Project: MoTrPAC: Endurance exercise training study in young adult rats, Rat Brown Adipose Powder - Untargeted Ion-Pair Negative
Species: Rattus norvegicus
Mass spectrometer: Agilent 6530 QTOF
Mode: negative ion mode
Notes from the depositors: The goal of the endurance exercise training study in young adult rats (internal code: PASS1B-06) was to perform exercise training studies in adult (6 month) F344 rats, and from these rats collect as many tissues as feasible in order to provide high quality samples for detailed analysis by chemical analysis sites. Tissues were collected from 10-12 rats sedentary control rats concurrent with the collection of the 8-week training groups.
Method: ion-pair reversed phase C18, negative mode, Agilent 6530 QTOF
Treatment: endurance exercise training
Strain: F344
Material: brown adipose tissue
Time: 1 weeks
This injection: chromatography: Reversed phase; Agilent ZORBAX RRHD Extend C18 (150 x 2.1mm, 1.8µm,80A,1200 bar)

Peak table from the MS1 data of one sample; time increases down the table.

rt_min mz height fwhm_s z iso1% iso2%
2.14 284.052 2.5e3 11 - - -
2.16 262.070 7.2e3 11 - - -
2.16 509.105 3.6e3 10 - - -
2.16 497.151 3.6e3 11 - - -
2.16 513.116 3.4e3 5 - - -
2.16 573.135 2.6e3 10 - - -
2.16 378.011 2.5e3 12 - - -
2.16 421.074 2.3e3 7 - - -
2.18 491.133 7.2e3 11 1 34 -
2.18 360.131 3.7e3 8 - - -
2.18 644.208 3.3e3 9 - - -
2.18 256.094 2.9e3 17 - - -
2.18 598.136 2.7e3 6 - - -
2.19 409.130 1.0e4 10 1 28 -
2.19 415.147 6.5e3 10 - - -
2.19 568.225 4.7e3 9 - - -
2.19 392.153 3.8e3 8 - - -
2.19 586.184 3.4e3 7 1 60 -
2.19 250.952 3.0e3 11 - - -
2.19 378.126 2.6e3 5 - - -
2.19 437.164 2.4e3 8 - - -
2.19 584.188 2.2e3 9 - - -
2.19 449.084 2.2e3 6 - - -
2.21 562.206 6.9e3 9 1 39 -
2.21 405.105 6.0e3 8 - - -
2.21 536.207 5.5e3 7 1 26 -
2.21 427.102 5.2e3 9 1 34 71
2.21 651.251 4.4e3 7 - - -
2.21 580.170 4.1e3 8 1 44 46
2.21 548.155 3.7e3 8 1 47 52
2.21 520.155 3.6e3 8 - - -
2.21 342.174 3.4e3 8 - - -
2.21 457.180 3.1e3 15 - - -
2.21 620.121 3.1e3 12 - - -
2.21 361.141 3.0e3 7 - - -
2.21 689.282 2.9e3 7 - - -
2.21 442.158 2.9e3 7 - - -
2.21 399.099 2.9e3 9 - - -
2.21 531.193 2.9e3 6 - - -
2.21 504.196 2.9e3 7 - - -
2.21 765.273 2.8e3 6 - - -
2.21 535.110 2.7e3 8 - - -
2.21 473.062 2.6e3 10 - - -
2.21 424.090 2.5e3 6 - - -
2.21 513.229 2.4e3 5 - - -
2.21 600.139 2.3e3 7 - - -
2.23 430.223 1.1e4 6 - - -
2.23 436.242 9.9e3 6 1 23 -
2.23 498.175 7.7e3 7 1 32 42
2.23 339.163 6.6e3 7 - - -
2.23 189.097 6.6e3 8 - - -
2.23 633.279 6.0e3 7 1 34 -
2.23 683.265 5.0e3 7 1 42 -
2.23 639.298 5.0e3 7 1 32 -
2.23 450.193 4.0e3 6 - - -
2.23 451.165 3.6e3 9 - - -
2.23 733.247 3.5e3 6 1 47 -
2.23 492.240 3.4e3 7 - - -
2.23 454.215 2.6e3 5 - - -
2.23 539.212 2.6e3 5 - - -
2.23 179.056 2.6e3 20 - - -
2.23 607.293 2.6e3 5 - - -
2.23 836.342 2.3e3 5 - - -
2.23 653.249 2.3e3 4 - - -
2.23 387.188 2.2e3 10 - - -
2.24 304.103 1.1e4 11 1 14 -
2.24 469.136 3.3e3 8 - - -
2.24 507.161 3.2e3 8 - - -
2.24 715.282 3.1e3 7 - - -
2.24 662.178 2.7e3 8 - - -
2.26 354.084 5.8e3 10 - - -
2.26 398.062 3.5e3 11 - - -
2.26 108.021 2.4e3 10 - - -
2.28 325.042 5.8e3 9 - - -
2.28 467.047 2.8e3 25 - - -
2.28 380.091 2.7e3 11 - - -
2.28 462.094 2.6e3 12 - - -
2.29 381.009 7.4e3 6 - - -
2.29 326.988 3.3e3 5 - - -
2.29 476.964 2.6e3 4 - - -
2.29 468.052 2.2e3 13 - - -
2.31 556.973 4.4e3 6 - - -
2.31 463.013 4.1e3 6 - - -
2.31 236.003 3.7e3 14 - - -
2.31 616.093 2.9e3 6 - - -
2.31 610.077 2.6e3 7 - - -
2.31 554.059 2.4e3 8 - - -
2.31 574.948 2.2e3 4 - - -
2.31 621.126 2.2e3 12 - - -
2.33 452.083 1.1e4 10 - - -
2.33 470.056 8.6e3 20 - - -
2.33 376.098 7.8e3 25 - - -
2.33 446.066 5.0e3 21 - - -
2.33 232.869 2.7e3 7 - - -
2.33 506.025 2.3e3 9 - - -
2.33 206.011 2.2e3 4 - - -
2.34 676.233 6.1e3 11 - - -
2.34 623.133 5.9e3 18 - - -
2.34 289.080 3.8e3 22 - - -
2.34 547.149 2.8e3 22 - - -
